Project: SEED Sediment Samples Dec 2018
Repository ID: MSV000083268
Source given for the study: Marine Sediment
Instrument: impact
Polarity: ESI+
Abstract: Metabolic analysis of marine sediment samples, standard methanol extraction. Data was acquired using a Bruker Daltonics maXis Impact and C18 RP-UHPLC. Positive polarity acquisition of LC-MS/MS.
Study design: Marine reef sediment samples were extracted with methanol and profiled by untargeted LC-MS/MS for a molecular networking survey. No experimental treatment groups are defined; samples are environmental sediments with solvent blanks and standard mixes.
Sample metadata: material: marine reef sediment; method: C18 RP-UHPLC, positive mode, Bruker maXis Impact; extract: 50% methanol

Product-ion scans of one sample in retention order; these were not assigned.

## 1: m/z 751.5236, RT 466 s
m/z (Th) = 89.0578,133.0866,283.2648,307.2632,308.2737,335.2525,354.0742,423.3110,437.1953,438.1898,697.4537,698.4545,748.4595,749.4587,751.5249
height = 435,299,2241,816,551,555,500,408,670,279,279,364,456,547,10000

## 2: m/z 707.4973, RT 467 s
m/z (Th) = 144.0771,283.2619,284.2681,307.2606,335.2664,707.4980
height = 51,197,60,56,55,10000

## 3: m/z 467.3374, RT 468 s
m/z (Th) = 89.0565,153.1262,282.0529,467.3369
height = 519,651,585,10000

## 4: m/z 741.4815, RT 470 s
m/z (Th) = 281.2510,282.2512,283.2668,307.2647,379.2810,437.2371,577.7651,669.9127,670.4218,672.4097,713.9510,716.4418,738.4599,738.9634,739.4600,741.4803
height = 247,89,83,185,169,85,92,187,147,147,86,135,1124,662,288,10000

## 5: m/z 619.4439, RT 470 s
m/z (Th) = 125.9912,269.9385,289.9450,290.9278,291.9398,311.9487,331.9555,351.9613,353.9570,393.9741,395.9659,413.9815,415.9734,455.9906,457.9868,475.9971,477.9917,478.9849,540.0097,541.0110,558.0194,619.4435
height = 79,80,112,81,78,72,167,148,84,382,77,237,201,349,125,375,679,70,1644,159,554,10000

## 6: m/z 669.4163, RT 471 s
m/z (Th) = 89.0596,109.1030,133.0861,144.0772,166.0882,187.1473,281.2504,283.2614,307.2628,308.2688,341.2289,602.3676,604.3675,625.3954,666.3960,667.4435,669.4159
height = 138,68,279,84,84,64,203,130,649,83,64,63,66,73,89,263,10000

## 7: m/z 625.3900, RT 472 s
m/z (Th) = 307.2638,393.9715,413.9793,455.9897,475.9966,477.9916,540.0095,541.0092,558.0215,622.0330,623.0361,625.3894
height = 292,338,220,292,330,510,1356,242,396,10000,2448,6060

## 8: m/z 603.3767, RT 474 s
m/z (Th) = 89.0602,95.0832,133.0868,307.2652,308.2671,349.1820,559.3481,600.3774,603.3757
height = 92,64,77,442,73,60,62,70,10000

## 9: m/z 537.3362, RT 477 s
m/z (Th) = 81.0664,133.0837,307.2649,308.2679,437.2339,534.3251,535.3166,537.3348
height = 60,61,376,142,53,61,62,10000

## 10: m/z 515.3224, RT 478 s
m/z (Th) = 89.0588,95.0854,97.1013,109.1011,119.0852,163.1515,233.0700,245.2263,256.2610,283.2670,284.2656,307.2365,307.2652,308.2687,375.2040,512.3109,512.5044,512.8122,513.5051,515.3214
height = 143,168,82,178,118,93,107,89,208,94,112,109,453,164,84,124,93,89,171,10000

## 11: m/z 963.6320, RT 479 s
m/z (Th) = 307.2649,308.2685,963.6321
height = 128,97,10000

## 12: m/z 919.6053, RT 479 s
m/z (Th) = 307.2638,308.2689,919.6049
height = 65,53,10000

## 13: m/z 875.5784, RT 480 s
m/z (Th) = 307.2647,308.2685,875.5789
height = 58,56,10000

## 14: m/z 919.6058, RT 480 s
m/z (Th) = 307.2655,308.2680,919.6055
height = 91,96,10000

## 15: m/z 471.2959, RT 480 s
m/z (Th) = 277.0931,303.1112,307.2587,391.2039,469.2990,471.2953
height = 447,563,540,441,691,10000

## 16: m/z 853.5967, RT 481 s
m/z (Th) = 89.0593,95.0846,109.1009,133.0854,177.1119,289.2530,307.2645,308.2678,309.2720,333.2806,351.2903,352.2949
height = 805,394,263,1624,753,670,10000,2186,287,557,660,262

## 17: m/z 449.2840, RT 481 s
m/z (Th) = 95.0837,109.0989,161.0616,196.0939,197.0900,205.0930,233.0733,277.0946,315.1582,321.1200,365.1524,446.2781,446.3447,446.7784,447.2815,449.2818
height = 5552,4563,4600,5933,3157,5703,6313,4221,2966,4067,3193,8213,9126,10000,3003,6465

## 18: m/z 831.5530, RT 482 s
m/z (Th) = 831.5528
height = 10000

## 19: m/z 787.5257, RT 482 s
m/z (Th) = 787.5261
height = 10000

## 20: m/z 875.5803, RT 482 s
m/z (Th) = 196.8654,198.8631,282.2810,283.2849,307.2667,308.2673,309.2393,309.7430,310.2428,339.2091,340.2080,341.2061,449.8775,450.3831,450.8778,451.3792,451.8784,452.3801,743.4951,787.5209,873.5770,875.5803
height = 73,56,175,56,82,77,376,190,63,235,53,59,199,103,248,136,163,71,73,122,82,10000

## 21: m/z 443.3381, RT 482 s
m/z (Th) = 161.1192,170.1248,179.1232,301.2541,301.7554,302.2534,303.2499,310.7583,443.3367
height = 168,216,158,2959,1087,378,200,174,10000

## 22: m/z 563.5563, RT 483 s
m/z (Th) = 83.0854,95.0852,97.1009,100.0753,109.1009,111.0804,111.1164,114.0909,121.1010,125.0957,128.1068,135.1165,142.1226,149.1324,156.1385,163.1482,247.2428,248.2461,265.2536,266.2573,282.2804,283.2839
height = 552,451,923,435,509,479,742,673,581,434,634,961,529,875,439,537,2485,519,2603,529,10000,2040

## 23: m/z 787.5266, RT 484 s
m/z (Th) = 307.2647,787.5259
height = 54,10000

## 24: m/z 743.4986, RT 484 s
m/z (Th) = 743.4984
height = 10000

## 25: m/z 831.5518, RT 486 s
m/z (Th) = 831.5514
height = 10000

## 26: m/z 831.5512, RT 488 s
m/z (Th) = 831.5513
height = 10000

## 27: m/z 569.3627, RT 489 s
m/z (Th) = 567.3904,569.3646
height = 10000,1149

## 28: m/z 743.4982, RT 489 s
m/z (Th) = 743.4981
height = 10000

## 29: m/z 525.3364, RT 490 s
m/z (Th) = 283.2635,284.2671,523.3642,525.3354
height = 859,212,10000,6479

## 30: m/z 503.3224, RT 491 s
m/z (Th) = 89.0598,95.0859,109.1011,133.0879,196.0855,283.2638,284.2674,307.2638,308.2683,421.2441,503.3218
height = 61,118,120,85,56,2144,451,252,102,50,10000

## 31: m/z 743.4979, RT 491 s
m/z (Th) = 743.4971
height = 10000

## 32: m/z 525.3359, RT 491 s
m/z (Th) = 283.2633,284.2670,523.3647,525.3362
height = 734,235,10000,5073

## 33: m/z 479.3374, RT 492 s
m/z (Th) = 89.0594,95.0841,109.1013,133.0857,177.1131,283.2639,284.2672,479.3375
height = 388,120,140,344,161,5591,1000,10000

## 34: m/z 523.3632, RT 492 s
m/z (Th) = 283.2610,523.3623
height = 1259,10000

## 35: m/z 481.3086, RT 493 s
m/z (Th) = 174.0709,234.0671,283.2646,284.2708,368.2305,478.3028,479.3368,481.3082
height = 59,54,1469,207,70,83,1359,10000

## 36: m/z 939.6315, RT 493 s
m/z (Th) = 283.2647,284.2668,939.6304
height = 166,147,10000

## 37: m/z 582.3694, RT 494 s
m/z (Th) = 133.0859,309.2796,310.2821,582.3688
height = 84,982,238,10000

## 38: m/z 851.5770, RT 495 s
m/z (Th) = 283.2639,284.2672,851.5768
height = 114,79,10000

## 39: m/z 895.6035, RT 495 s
m/z (Th) = 283.2626,582.8665,807.5533,895.6041
height = 147,51,94,10000

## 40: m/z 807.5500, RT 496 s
m/z (Th) = 283.2629,284.2679,807.5500
height = 57,62,10000

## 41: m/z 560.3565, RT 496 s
m/z (Th) = 89.0586,133.0855,307.2638,309.2791,310.2820,311.2878,560.3556
height = 60,51,57,895,253,65,10000

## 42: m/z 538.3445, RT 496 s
m/z (Th) = 89.0596,133.0849,309.2789,310.2836,311.2869,538.3423
height = 56,145,1400,268,67,10000

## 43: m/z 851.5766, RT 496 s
m/z (Th) = 89.0595,177.1155,283.2623,284.2661,307.2617,311.2968,538.3461,538.8480,659.2887,763.5285,764.5161,808.8455,819.0193,848.0430,849.5491,851.5769
height = 81,63,149,83,79,108,259,144,67,172,124,56,52,57,76,10000

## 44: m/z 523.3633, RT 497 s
m/z (Th) = 89.0596,95.0847,109.1000,121.0996,133.0853,135.1162,177.1151,265.2521,309.2790,310.2842,393.2108,481.2581,523.3635
height = 163,111,109,75,184,109,98,78,3611,502,156,77,10000

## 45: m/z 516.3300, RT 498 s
m/z (Th) = 89.0588,133.0856,309.2793,310.2815,516.3289
height = 60,124,1384,316,10000

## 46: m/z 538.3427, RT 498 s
m/z (Th) = 89.0605,121.0988,309.2794,310.2815,311.2898,397.2177,535.3300,536.3394,538.3426
height = 71,50,1088,298,135,66,54,59,10000

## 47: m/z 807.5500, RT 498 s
m/z (Th) = 283.2594,284.2712,307.2604,311.2931,312.2980,435.3046,437.1964,516.3270,569.3104,675.4711,719.4926,720.5003,764.8133,804.5135,804.8423,805.0270,805.5250,806.0126,807.5502
height = 82,71,279,284,95,96,92,324,71,75,242,253,67,112,66,91,160,83,10000

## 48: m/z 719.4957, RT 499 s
m/z (Th) = 719.4954
height = 10000

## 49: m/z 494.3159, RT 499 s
m/z (Th) = 89.0604,95.0841,133.0863,135.1161,309.2786,310.2819,491.3085,494.3144
height = 108,79,84,52,1187,262,75,10000

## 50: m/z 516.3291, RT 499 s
m/z (Th) = 89.0565,135.1181,257.2556,283.2649,309.2781,310.2830,513.3480,516.3281
height = 120,154,99,102,1043,269,210,10000

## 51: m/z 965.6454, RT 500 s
m/z (Th) = 309.2788,310.2826,965.6450
height = 203,162,10000

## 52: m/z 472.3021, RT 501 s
m/z (Th) = 89.0596,121.0982,144.0757,174.0718,196.0820,218.1005,262.1258,309.2763,310.2839,311.2896,354.0826,469.2944,469.7958,470.2953,472.3012
height = 202,169,134,149,137,170,154,1671,462,152,147,240,397,137,10000

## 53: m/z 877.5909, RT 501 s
m/z (Th) = 309.2795,310.2828,877.5914
height = 97,86,10000

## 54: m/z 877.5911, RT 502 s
m/z (Th) = 309.2792,310.2820,877.5909
height = 100,102,10000

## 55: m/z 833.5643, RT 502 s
m/z (Th) = 309.2795,310.2818,833.5641
height = 70,64,10000

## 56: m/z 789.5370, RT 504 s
m/z (Th) = 309.2795,310.2822,789.5374
height = 79,89,10000

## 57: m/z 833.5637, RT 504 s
m/z (Th) = 309.2788,310.2825,833.5637
height = 112,118,10000

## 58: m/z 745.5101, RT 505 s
m/z (Th) = 745.5103
height = 10000

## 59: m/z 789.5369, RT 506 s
m/z (Th) = 309.2780,310.2793,789.5366
height = 67,83,10000

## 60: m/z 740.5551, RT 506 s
m/z (Th) = 89.0585,133.0849,177.1110,309.2788,310.2823,311.2856,353.3051,723.5256,737.5321,738.5350,740.5538
height = 301,758,362,10000,2133,268,201,203,865,227,311

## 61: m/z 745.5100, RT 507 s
m/z (Th) = 133.0847,307.2639,308.2659,724.7881,725.1185,743.4727,743.9673,745.5100
height = 77,214,66,61,52,106,103,10000

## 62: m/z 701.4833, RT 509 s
m/z (Th) = 89.0597,133.0845,307.2620,308.2669,310.2852,698.4373,699.4578,699.9396,701.4832
height = 52,181,434,101,74,53,107,162,10000

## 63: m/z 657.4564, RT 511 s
m/z (Th) = 87.0451,133.0838,163.1475,165.1637,307.2618,308.2640,313.1273,655.4296,655.9153,657.4554
height = 188,190,148,182,1313,264,136,340,261,10000
